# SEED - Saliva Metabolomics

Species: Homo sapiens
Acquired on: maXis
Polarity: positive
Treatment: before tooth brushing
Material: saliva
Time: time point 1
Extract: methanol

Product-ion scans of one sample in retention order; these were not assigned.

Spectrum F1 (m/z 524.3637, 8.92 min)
115.1151 <4>  184.0757 <4>  283.2604 <2>  522.5959 <8>  524.3647 <100>

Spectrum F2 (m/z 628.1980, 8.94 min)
73.0479 <7>  149.0471 <7>  167.0566 <6>  207.0338 <8>  223.0648 <46>
224.0655 <11>  225.0440 <21>  226.0455 <5>  267.0012 <15>  281.0530 <21>
285.0118 <33>  286.0105 <8>  287.0101 <5>  297.0848 <8>  299.0639 <40>
300.0640 <12>  301.0626 <5>  341.0218 <11>  355.0717 <100>  356.0719 <37>
357.0699 <24>  358.0664 <5>  359.0301 <19>  360.0310 <7>  371.1034 <21>
372.1047 <7>  373.0974 <6>  429.0919 <9>

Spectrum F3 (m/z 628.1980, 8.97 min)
133.0872 <5>  149.0452 <6>  167.0583 <5>  207.0327 <6>  223.0651 <45>
224.0654 <11>  225.0454 <22>  267.0004 <20>  268.0032 <8>  281.0544 <17>
282.0554 <5>  285.0113 <31>  286.0145 <7>  297.0857 <6>  299.0637 <42>
300.0648 <10>  301.0649 <7>  341.0187 <13>  341.3104 <6>  355.0727 <100>
356.0732 <36>  357.0713 <24>  359.0305 <15>  360.0328 <7>  371.1042 <13>
372.1038 <8>  373.0907 <5>  429.0937 <11>

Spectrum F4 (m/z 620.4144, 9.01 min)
133.0872 <7>  144.0776 <6>  177.1130 <3>  269.9371 <4>  289.9463 <6>
329.9637 <3>  331.9549 <6>  333.9505 <4>  336.9525 <3>  337.2379 <5>
339.2502 <3>  351.9619 <8>  352.9473 <4>  393.9713 <13>  413.9750 <6>
415.9743 <7>  416.9615 <3>  455.9926 <11>  457.9881 <4>  475.9966 <14>
477.9939 <27>  540.0105 <57>  541.0157 <8>  558.0161 <22>  602.0333 <3>
617.4844 <14>  618.4855 <7>  620.4162 <100>

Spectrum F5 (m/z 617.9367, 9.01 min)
126.0571 <11>  133.0890 <3>  138.0559 <86>  139.0609 <6>  144.0686 <9>
168.0672 <19>  186.0773 <9>  204.0883 <10>  252.2701 <14>  253.2743 <5>
264.2704 <100>  265.2752 <41>  266.2740 <3>  282.2797 <22>  283.2832 <3>
337.2347 <5>  377.2142 <3>  393.9751 <4>  415.9803 <4>  455.9973 <5>
475.9997 <5>  477.9919 <7>  504.5185 <3>  520.5122 <10>  521.5150 <9>
540.0101 <21>  558.0192 <7>  615.5107 <3>

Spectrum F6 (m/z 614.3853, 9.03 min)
107.0873 <6>  115.0880 <44>  116.0730 <8>  126.0536 <9>  138.0566 <64>
139.0543 <5>  144.0665 <14>  168.0676 <25>  186.0774 <6>  204.0876 <10>
223.2054 <6>  252.2739 <8>  256.2636 <6>  264.2706 <100>  265.2756 <25>
282.2823 <16>  319.2743 <8>  337.2885 <15>  338.2727 <12>  351.3013 <19>
352.2936 <6>  355.3013 <13>  369.3134 <15>  373.3161 <6>  502.4951 <7>
520.5088 <14>  611.5355 <17>  612.5461 <13>

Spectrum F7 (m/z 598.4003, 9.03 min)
83.0875 <3>  89.0627 <4>  133.0872 <5>  177.1130 <8>  237.1095 <3>
279.2326 <3>  339.2501 <5>  377.2070 <3>  598.3978 <100>

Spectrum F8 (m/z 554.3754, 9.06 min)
117.0916 <4>  123.0429 <3>  133.0844 <4>  135.1190 <3>  166.1023 <3>
221.1360 <3>  223.0667 <6>  298.3480 <7>  299.3532 <5>  355.0707 <4>
550.6357 <11>  551.6353 <100>  552.3922 <3>  552.6368 <24>  554.3769 <99>

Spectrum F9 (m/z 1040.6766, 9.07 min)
91.0374 <2>  163.0652 <3>  247.2448 <5>  252.2719 <9>  253.2806 <2>
254.2496 <4>  264.2711 <68>  265.2744 <12>  272.2585 <7>  282.2802 <10>
506.4956 <20>  507.4985 <10>  508.5156 <2>  518.4970 <65>  519.4980 <20>
520.5087 <10>  521.5155 <4>  536.5068 <100>  537.5089 <44>  538.5086 <8>
698.5654 <8>  699.5696 <2>  739.3765 <2>  860.6172 <10>  861.6153 <3>
1022.6607 <16>  1023.6738 <7>  1024.6759 <4>

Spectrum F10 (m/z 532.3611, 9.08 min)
89.0621 <11>  109.1021 <6>  133.0876 <4>  166.0931 <6>  207.2160 <4>
331.1735 <5>  532.3603 <100>

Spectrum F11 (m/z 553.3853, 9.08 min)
173.1569 <2>  298.3464 <3>  355.0694 <2>  550.6305 <85>  551.6343 <49>
553.3834 <100>

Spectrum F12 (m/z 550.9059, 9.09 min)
115.1124 <33>  173.1553 <100>  223.0598 <24>  298.3476 <59>  299.3621 <24>
372.2529 <23>  376.3952 <23>  485.3532 <22>

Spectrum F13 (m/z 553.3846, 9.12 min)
298.3482 <3>  550.6324 <100>  551.6357 <49>  553.3839 <71>

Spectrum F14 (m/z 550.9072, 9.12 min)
173.1563 <100>  223.0636 <32>  298.3452 <97>  355.0688 <33>

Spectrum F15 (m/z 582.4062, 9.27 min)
115.1122 <1>  142.9418 <1>  164.9209 <9>  173.1554 <3>  174.1550 <1>
369.2579 <1>  389.2521 <1>  545.3687 <1>  564.5702 <1>  565.5764 <1>
579.4941 <1>  579.5866 <1>  580.3536 <1>  582.4060 <100>

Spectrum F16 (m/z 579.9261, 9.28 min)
95.0864 <15>  101.0987 <11>  109.1038 <22>  115.1144 <18>  142.9414 <19>
164.9212 <100>  173.1556 <21>  174.1530 <10>  231.1986 <9>  284.2936 <10>
429.2781 <14>  564.5714 <11>  577.4429 <13>  577.5181 <27>

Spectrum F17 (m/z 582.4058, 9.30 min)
115.1115 <3>  142.9395 <3>  164.9216 <8>  173.1560 <3>  184.0737 <1>
371.2468 <1>  511.2830 <1>  579.3942 <1>  579.5218 <1>  579.6619 <1>
582.4052 <100>

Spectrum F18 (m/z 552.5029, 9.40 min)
142.9403 <16>  262.2533 <4>  263.2399 <3>  280.2655 <25>  281.2674 <4>
282.2807 <7>  297.2913 <3>  298.2769 <3>  298.3482 <4>  299.3080 <2>
550.6317 <100>

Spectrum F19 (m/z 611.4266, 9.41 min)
109.1015 <1>  115.1146 <1>  164.9223 <3>  173.1541 <4>  255.2332 <2>
282.2841 <1>  283.2636 <4>  311.2937 <1>  331.2104 <1>  369.2596 <2>
425.4117 <1>  594.5867 <2>  608.3857 <1>  609.3700 <2>  611.4269 <100>

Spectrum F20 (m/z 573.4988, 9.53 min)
85.1044 <2>  95.0871 <2>  201.1509 <6>  236.2409 <4>  252.2675 <2>
254.2487 <2>  264.2719 <14>  292.2968 <3>  327.2556 <3>  571.3073 <2>
571.4011 <3>  571.4699 <4>  573.4983 <100>

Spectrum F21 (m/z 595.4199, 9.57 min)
95.0886 <1>  127.1126 <5>  142.9400 <2>  155.1450 <3>  201.1520 <6>
229.1800 <2>  236.2384 <7>  237.2420 <1>  252.2713 <1>  254.2482 <1>
257.1792 <1>  264.2697 <21>  265.2699 <4>  282.2847 <4>  292.3062 <2>
309.3244 <1>  310.3138 <3>  312.3229 <1>  423.2738 <9>  424.2795 <3>
429.3243 <2>  451.3054 <17>  452.3083 <6>  453.2941 <1>  576.5818 <2>
593.4160 <1>  593.4602 <1>  595.4203 <100>

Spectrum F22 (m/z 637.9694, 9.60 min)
81.0322 <14>  83.0848 <8>  95.0881 <13>  115.0851 <15>  115.1119 <24>
117.0912 <16>  123.1190 <11>  173.1542 <66>  174.1599 <21>  231.1990 <12>
233.1750 <11>  268.2614 <8>  271.2285 <10>  283.2683 <18>  289.2373 <8>
311.2243 <12>  311.2984 <16>  351.3065 <8>  369.2627 <9>  371.2379 <10>
427.3089 <11>  429.2843 <8>  495.4419 <100>  496.4454 <28>  497.4462 <9>
635.1475 <12>

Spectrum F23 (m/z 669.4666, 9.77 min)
91.0531 <1>  115.1112 <2>  119.0871 <4>  129.0519 <1>  138.0558 <1>
168.0653 <1>  173.1552 <4>  204.0844 <1>  264.2708 <2>  311.2940 <2>
312.3005 <1>  429.2787 <1>  653.4506 <1>  669.4673 <100>

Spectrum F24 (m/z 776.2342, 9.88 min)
146.9842 <8>  184.0744 <100>  185.0766 <7>  223.0645 <34>  225.0457 <9>
267.0003 <9>  281.0531 <23>  285.0098 <20>  286.0119 <10>  297.0820 <7>
299.0638 <34>  300.0629 <8>  341.0218 <17>  355.0717 <85>  356.0734 <36>
357.0695 <17>  359.0288 <33>  360.0302 <10>  371.1009 <30>  372.1066 <11>
415.0405 <7>  429.0895 <23>  430.0880 <10>  445.1251 <6>  591.5385 <7>
597.4903 <8>  721.4807 <7>  773.5291 <7>

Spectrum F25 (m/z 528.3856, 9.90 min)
121.0676 <2>  155.0692 <1>  184.8925 <1>  264.2676 <1>  319.1823 <3>
364.2641 <2>  370.3112 <12>  371.3146 <6>  396.3646 <4>  397.3767 <2>
472.3244 <10>  473.3236 <5>  513.3625 <1>  526.3114 <1>  526.3632 <1>
528.3858 <100>

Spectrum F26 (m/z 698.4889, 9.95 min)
95.0867 <1>  115.1133 <3>  116.1149 <1>  117.0930 <1>  164.0098 <1>
173.1547 <3>  231.1958 <1>  264.2707 <3>  265.2733 <2>  282.2796 <2>
283.2835 <1>  292.3030 <1>  300.2947 <2>  318.3055 <1>  339.2927 <1>
369.2622 <1>  396.4226 <1>  485.3483 <1>  522.5217 <1>  537.4928 <1>
559.4717 <1>  563.5392 <1>  603.5378 <1>  678.6797 <3>  679.6763 <1>
698.4897 <100>

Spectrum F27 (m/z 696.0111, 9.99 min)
99.0822 <8>  115.1124 <21>  117.0908 <13>  120.9679 <8>  164.0107 <12>
173.1538 <44>  175.1322 <13>  231.1985 <12>  252.2718 <16>  264.2701 <97>
265.2707 <12>  282.2792 <33>  283.2853 <9>  292.2996 <9>  300.2923 <10>
318.2941 <11>  522.5327 <11>  550.5214 <11>  551.5277 <100>  552.5277 <40>
553.5363 <9>  581.4457 <15>  658.6527 <8>  659.6591 <9>  676.6669 <10>
678.6793 <40>  679.6836 <22>  693.4813 <12>

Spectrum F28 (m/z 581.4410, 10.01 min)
127.1125 <4>  131.0726 <3>  266.2846 <4>  267.2740 <2>  275.1859 <4>
276.1914 <2>  281.2970 <2>  282.2795 <8>  283.2798 <2>  295.2756 <3>
296.2598 <10>  297.1697 <12>  297.2604 <1>  299.3136 <2>  300.3128 <1>
308.2954 <2>  309.3290 <2>  310.3123 <5>  311.3140 <2>  313.2899 <1>
324.2916 <3>  327.3411 <2>  341.3138 <3>  437.3272 <7>  438.3302 <2>
578.6596 <3>  579.5461 <2>  581.4410 <100>

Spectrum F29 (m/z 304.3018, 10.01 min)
80.0506 <27>  167.9992 <3>  284.2971 <6>  302.3037 <11>  304.3011 <100>

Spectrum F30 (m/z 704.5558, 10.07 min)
71.0861 <5>  85.1024 <6>  95.0867 <3>  97.1027 <4>  123.1181 <4>
135.1155 <4>  141.1639 <4>  184.0758 <24>  223.0628 <4>  247.2408 <4>
265.2537 <9>  280.2622 <5>  285.0099 <4>  299.0602 <4>  308.2926 <6>
339.2900 <12>  355.0727 <6>  357.0704 <4>  371.1036 <4>  429.0919 <4>
563.5375 <100>  564.5146 <38>  564.5389 <42>  565.5201 <6>  565.5474 <6>
603.5331 <6>  701.4304 <10>  702.4420 <7>

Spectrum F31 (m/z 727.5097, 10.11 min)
95.0879 <1>  97.1018 <2>  120.9671 <2>  129.0558 <1>  133.1004 <1>
135.1172 <1>  164.0099 <4>  173.1538 <5>  184.0748 <29>  185.0784 <1>
185.1339 <2>  195.0039 <1>  266.2877 <1>  279.2716 <2>  337.2761 <9>
338.2765 <1>  339.2899 <2>  361.2756 <9>  362.2793 <4>  364.2625 <3>
563.5341 <2>  585.4915 <2>  589.5549 <4>  590.5611 <1>  683.4990 <3>
684.5005 <1>  685.4363 <2>  727.5098 <100>

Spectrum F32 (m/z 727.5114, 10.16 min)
97.1024 <1>  109.1023 <1>  115.1130 <2>  125.0000 <1>  135.1178 <1>
164.0105 <2>  173.1555 <5>  184.0744 <20>  185.0780 <1>  195.0040 <1>
231.1976 <1>  266.2867 <1>  279.2714 <1>  337.2757 <4>  339.2882 <1>
361.2755 <7>  362.2806 <2>  364.2648 <2>  563.5333 <1>  564.5397 <1>
587.5411 <1>  589.5605 <2>  683.5034 <2>  685.4497 <1>  724.4971 <1>
724.5464 <2>  725.5460 <1>  727.5094 <100>

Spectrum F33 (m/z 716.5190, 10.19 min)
95.0862 <5>  115.1133 <15>  173.1569 <11>  184.0747 <31>  237.0788 <8>
280.3015 <6>  282.2779 <6>  293.2859 <13>  312.2911 <6>  313.2730 <5>
339.2904 <100>  340.2949 <35>  341.3011 <6>  355.0700 <8>  356.0740 <6>
378.2751 <23>  379.2818 <8>  536.5447 <15>  572.5076 <8>  575.5078 <26>
576.5336 <22>  577.5588 <7>  670.4745 <12>  671.4849 <7>  713.4138 <5>
713.5211 <19>  713.5657 <8>  716.5292 <5>

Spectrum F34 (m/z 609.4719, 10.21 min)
283.2653 <54>  284.2708 <11>  606.4002 <3>  607.4532 <5>  609.4710 <100>

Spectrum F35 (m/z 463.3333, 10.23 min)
80.9492 <5>  123.0414 <4>  184.8894 <5>  237.1079 <6>  239.0825 <18>
240.0854 <9>  251.0829 <100>  252.0879 <19>  294.1459 <4>  334.1869 <7>
350.1992 <26>  351.2065 <39>  352.2104 <6>  363.2010 <4>  405.2256 <5>
461.3324 <4>  463.3318 <19>

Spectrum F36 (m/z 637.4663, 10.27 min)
131.0710 <4>  137.1345 <2>  167.1831 <2>  181.0826 <3>  187.0969 <2>
268.3085 <2>  283.2630 <6>  311.2935 <3>  353.1980 <15>  493.3513 <14>
494.3646 <3>  495.4400 <13>  496.4615 <3>  497.2827 <4>  578.5052 <2>
618.6571 <2>  634.4648 <3>  634.5090 <4>  635.4834 <13>  637.4677 <100>

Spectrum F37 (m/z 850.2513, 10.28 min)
73.0474 <5>  149.0461 <6>  223.0648 <20>  224.0642 <5>  225.0455 <6>
266.9987 <7>  281.0526 <18>  285.0111 <17>  286.0130 <5>  297.0847 <8>
299.0633 <28>  300.0646 <9>  341.0194 <13>  342.0201 <4>  355.0713 <100>
356.0718 <37>  357.0687 <20>  359.0289 <29>  360.0298 <9>  361.0260 <5>
371.1021 <34>  372.1029 <12>  373.0950 <8>  429.0895 <22>  430.0901 <11>
431.0902 <6>  445.1211 <10>  446.1205 <5>

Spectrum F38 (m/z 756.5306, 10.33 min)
115.1131 <2>  117.0964 <1>  125.0001 <1>  173.1539 <4>  184.0742 <25>
185.0764 <1>  185.1378 <1>  195.0028 <1>  198.9765 <1>  214.1550 <1>
231.1951 <1>  289.2404 <1>  313.2747 <2>  337.2721 <1>  339.2923 <2>
340.2983 <1>  363.2866 <2>  392.2878 <1>  392.3254 <1>  429.2866 <1>
577.5146 <1>  578.5139 <1>  694.5161 <1>  695.5157 <1>  753.4669 <1>
753.5803 <1>  754.5888 <1>  756.5293 <100>

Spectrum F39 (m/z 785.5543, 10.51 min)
81.0307 <1>  115.1114 <3>  117.0905 <1>  124.9995 <1>  173.1542 <4>
184.0742 <30>  185.0763 <2>  185.1377 <1>  197.0835 <1>  231.1965 <1>
237.1120 <1>  371.2414 <1>  387.2781 <1>  561.3942 <1>  618.5837 <2>
783.1788 <1>  783.5484 <1>  783.6544 <1>  783.7418 <1>  783.8661 <1>
785.5509 <100>

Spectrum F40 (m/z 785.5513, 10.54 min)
115.1111 <3>  173.1552 <5>  184.0738 <87>  185.0774 <5>  782.1880 <2>
783.1818 <2>  783.5883 <2>  785.5506 <100>

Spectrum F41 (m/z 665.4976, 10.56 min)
123.0430 <2>  136.0623 <9>  181.0848 <2>  250.2553 <4>  252.2722 <2>
262.2550 <3>  264.2683 <9>  282.2878 <3>  311.2946 <5>  521.4589 <8>
522.4591 <5>  663.4772 <8>  665.4996 <100>

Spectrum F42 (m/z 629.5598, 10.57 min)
80.9474 <2>  223.0648 <4>  237.1149 <2>  281.0533 <2>  286.0098 <2>
299.0639 <5>  355.0708 <12>  356.0729 <4>  357.0688 <6>  585.5413 <2>
586.5422 <4>  626.5123 <4>  627.4678 <2>  627.5321 <5>  627.6047 <2>
629.5607 <100>

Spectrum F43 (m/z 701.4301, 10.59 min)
148.9373 <2>  181.0875 <3>  184.0744 <4>  223.0645 <5>  228.1478 <4>
265.2550 <2>  298.0849 <2>  299.0632 <5>  339.2865 <3>  341.0182 <2>
355.0716 <9>  356.0751 <3>  359.0323 <3>  371.1016 <6>  497.2751 <4>
563.5059 <4>  563.5386 <4>  564.5430 <3>  603.5381 <2>  645.3683 <100>
646.3755 <45>  647.3778 <12>  663.3813 <2>  698.5068 <2>  698.6497 <3>
699.5896 <3>  699.6315 <4>  701.4402 <4>

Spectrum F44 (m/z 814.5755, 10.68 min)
115.1116 <2>  117.0909 <1>  173.1545 <3>  174.1560 <1>  185.1343 <2>
369.2733 <1>  485.3401 <1>  533.3833 <1>  645.5510 <1>  812.7495 <1>
814.5721 <100>

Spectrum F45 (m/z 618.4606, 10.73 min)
80.9481 <7>  82.9449 <3>  477.9913 <3>  540.0103 <7>  558.0248 <3>
560.5033 <100>  561.5043 <39>  562.5085 <5>  615.5899 <3>

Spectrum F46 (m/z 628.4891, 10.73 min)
90.9777 <2>  123.0430 <2>  149.0477 <2>  221.1188 <2>  223.0629 <4>
285.0092 <5>  299.0641 <2>  355.0692 <8>  357.0681 <3>  560.5033 <100>
561.5061 <44>  562.5093 <7>  625.3133 <3>

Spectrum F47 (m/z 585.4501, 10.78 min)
177.0899 <2>  193.0835 <2>  237.1088 <2>  283.2762 <3>  296.2961 <1>
333.1679 <2>  529.3792 <4>  530.3901 <1>  583.5027 <2>  585.4511 <100>

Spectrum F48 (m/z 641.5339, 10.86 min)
123.0439 <2>  237.1127 <2>  283.2634 <3>  311.2929 <3>  365.1894 <2>
523.4843 <2>  639.4010 <5>  639.4963 <8>  641.5338 <100>

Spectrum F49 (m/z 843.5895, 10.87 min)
115.1163 <2>  173.1530 <7>  214.1488 <3>  215.1539 <3>  289.2406 <2>
779.5558 <6>  780.5780 <5>  781.5700 <4>  843.5939 <100>

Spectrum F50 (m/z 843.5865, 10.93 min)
99.0837 <2>  115.0794 <2>  173.1550 <6>  214.1554 <3>  725.4992 <2>
780.5657 <2>  781.5767 <2>  841.6902 <3>  843.5949 <100>

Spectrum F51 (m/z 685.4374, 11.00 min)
685.4363 <100>
